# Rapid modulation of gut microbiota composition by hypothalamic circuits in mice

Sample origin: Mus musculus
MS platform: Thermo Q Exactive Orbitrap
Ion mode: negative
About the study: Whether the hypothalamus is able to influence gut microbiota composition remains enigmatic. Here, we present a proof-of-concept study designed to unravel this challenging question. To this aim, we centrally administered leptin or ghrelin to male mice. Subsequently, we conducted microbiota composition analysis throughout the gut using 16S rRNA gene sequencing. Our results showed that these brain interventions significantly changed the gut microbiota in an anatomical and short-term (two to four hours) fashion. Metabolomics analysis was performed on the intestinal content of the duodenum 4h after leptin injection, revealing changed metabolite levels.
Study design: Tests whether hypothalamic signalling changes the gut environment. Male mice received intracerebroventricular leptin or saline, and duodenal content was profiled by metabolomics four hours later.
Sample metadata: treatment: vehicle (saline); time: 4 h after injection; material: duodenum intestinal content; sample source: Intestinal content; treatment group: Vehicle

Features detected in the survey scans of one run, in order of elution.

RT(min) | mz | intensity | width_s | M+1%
4.60 | 289.0150 | 4.9e5 | 55 | -
4.60 | 180.9822 | 4.3e5 | 19 | -
4.60 | 225.0630 | 4.2e5 | 23 | -
4.60 | 173.0059 | 3.4e5 | 13 | -
4.60 | 135.0252 | 2.8e5 | 16 | -
4.60 | 156.0313 | 2.5e5 | 23 | -
4.60 | 282.0664 | 2.4e5 | 16 | -
4.60 | 330.0241 | 2.2e5 | 62 | -
4.60 | 135.0399 | 2.0e5 | 16 | -
4.60 | 288.1199 | 1.9e5 | 26 | -
4.60 | 331.1035 | 1.7e5 | 16 | -
4.60 | 134.9904 | 1.6e5 | 16 | -
4.60 | 198.0274 | 1.5e5 | 16 | -
4.60 | 533.1654 | 1.3e5 | 19 | -
4.60 | 135.0226 | 1.2e5 | 13 | -
4.60 | 191.0027 | 1.1e5 | 19 | -
4.60 | 499.2729 | 9.7e4 | 26 | -
4.60 | 761.5361 | 7.5e4 | 19 | -
4.60 | 378.1961 | 5.5e4 | 19 | -
4.60 | 203.0198 | 5.1e4 | 29 | -
4.66 | 296.0810 | 3.5e5 | 29 | -
4.66 | 263.0382 | 3.0e5 | 29 | -
4.66 | 228.9825 | 2.0e5 | 107 | -
4.66 | 226.0361 | 1.9e5 | 16 | -
4.66 | 159.0674 | 7.1e4 | 85 | -
4.66 | 269.0876 | 6.8e4 | 45 | -
4.66 | 721.5036 | 5.4e4 | 23 | -
4.66 | 487.2372 | 5.2e4 | 16 | -
4.66 | 122.0261 | 4.8e4 | 52 | -
4.66 | 183.0308 | 3.4e4 | 13 | -
4.71 | 239.0774 | 8.4e5 | 26 | 10
4.71 | 91.0014 | 5.2e5 | 62 | -
4.71 | 113.0257 | 4.4e5 | 29 | -
4.71 | 71.0139 | 4.4e5 | 16 | -
4.71 | 132.8688 | 3.2e5 | 23 | -
4.71 | 276.9885 | 1.8e5 | 23 | -
4.71 | 101.0255 | 1.7e5 | 29 | -
4.71 | 105.0242 | 1.6e5 | 42 | -
4.71 | 308.0811 | 1.6e5 | 26 | -
4.71 | 240.0645 | 1.5e5 | 20 | -
4.71 | 204.0885 | 1.4e5 | 26 | -
4.71 | 210.0414 | 1.4e5 | 26 | -
4.71 | 347.1352 | 1.4e5 | 20 | -
4.71 | 350.1281 | 1.1e5 | 29 | -
4.71 | 278.9857 | 1.1e5 | 29 | -
4.71 | 263.0578 | 1.1e5 | 23 | -
4.71 | 116.9084 | 9.4e4 | 52 | -
4.71 | 138.0571 | 8.3e4 | 29 | -
4.71 | 267.0830 | 7.4e4 | 13 | -
4.71 | 160.8980 | 6.6e4 | 20 | -
4.71 | 172.0274 | 6.5e4 | 153 | -
4.71 | 125.0005 | 6.0e4 | 55 | -
4.71 | 219.0513 | 5.6e4 | 32 | -
4.71 | 80.9654 | 3.6e4 | 55 | -
4.71 | 399.1666 | 3.5e4 | 16 | -
4.76 | 245.0779 | 2.9e5 | 16 | -
4.76 | 132.0315 | 1.9e5 | 20 | -
4.76 | 183.0052 | 1.4e5 | 43 | -
4.76 | 134.8959 | 1.2e5 | 23 | -
4.76 | 140.9973 | 1.2e5 | 23 | -
4.76 | 156.0063 | 9.5e4 | 26 | -
4.76 | 321.0650 | 7.1e4 | 32 | -
4.76 | 105.0258 | 6.2e4 | 29 | -
4.76 | 430.2084 | 5.8e4 | 16 | -
4.76 | 92.9755 | 5.5e4 | 128 | -
4.76 | 136.9754 | 4.7e4 | 13 | -
4.76 | 152.9970 | 4.6e4 | 23 | -
4.76 | 196.9591 | 4.5e4 | 13 | -
4.76 | 136.0164 | 3.5e4 | 33 | -
4.82 | 291.0832 | 7.6e5 | 16 | 18
4.82 | 281.0543 | 7.0e5 | 16 | -
4.82 | 250.0681 | 3.4e5 | 20 | -
4.82 | 283.0515 | 1.9e5 | 13 | -
4.82 | 171.0422 | 1.4e5 | 13 | -
4.82 | 164.9873 | 1.4e5 | 16 | -
4.82 | 221.0129 | 1.3e5 | 20 | -
4.82 | 237.0075 | 7.6e4 | 20 | -
4.82 | 138.9719 | 6.5e4 | 20 | -
4.82 | 165.0208 | 5.8e4 | 58 | -
4.82 | 138.8614 | 5.5e4 | 13 | -
4.82 | 415.1618 | 4.3e4 | 26 | -
4.87 | 259.0223 | 7.7e5 | 16 | -
4.87 | 154.9997 | 6.9e5 | 59 | 7
4.87 | 570.3110 | 6.3e5 | 20 | 26
4.87 | 337.0387 | 5.7e5 | 36 | -
4.87 | 207.0516 | 4.8e5 | 20 | -
4.87 | 239.0597 | 4.1e5 | 23 | -
4.87 | 99.0097 | 4.0e5 | 33 | -
4.87 | 168.0159 | 3.9e5 | 26 | -
4.87 | 169.0516 | 3.7e5 | 36 | -
4.87 | 136.8643 | 3.4e5 | 20 | -
4.87 | 186.0416 | 3.2e5 | 29 | -
4.87 | 261.0192 | 3.0e5 | 16 | -
4.87 | 223.0497 | 2.9e5 | 16 | -
4.87 | 189.0413 | 2.4e5 | 16 | -
4.87 | 286.0413 | 2.2e5 | 20 | -
4.87 | 157.0284 | 2.1e5 | 10 | -
4.87 | 185.0140 | 2.1e5 | 16 | -
4.87 | 205.0721 | 1.9e5 | 20 | -
4.87 | 236.0604 | 1.7e5 | 16 | -
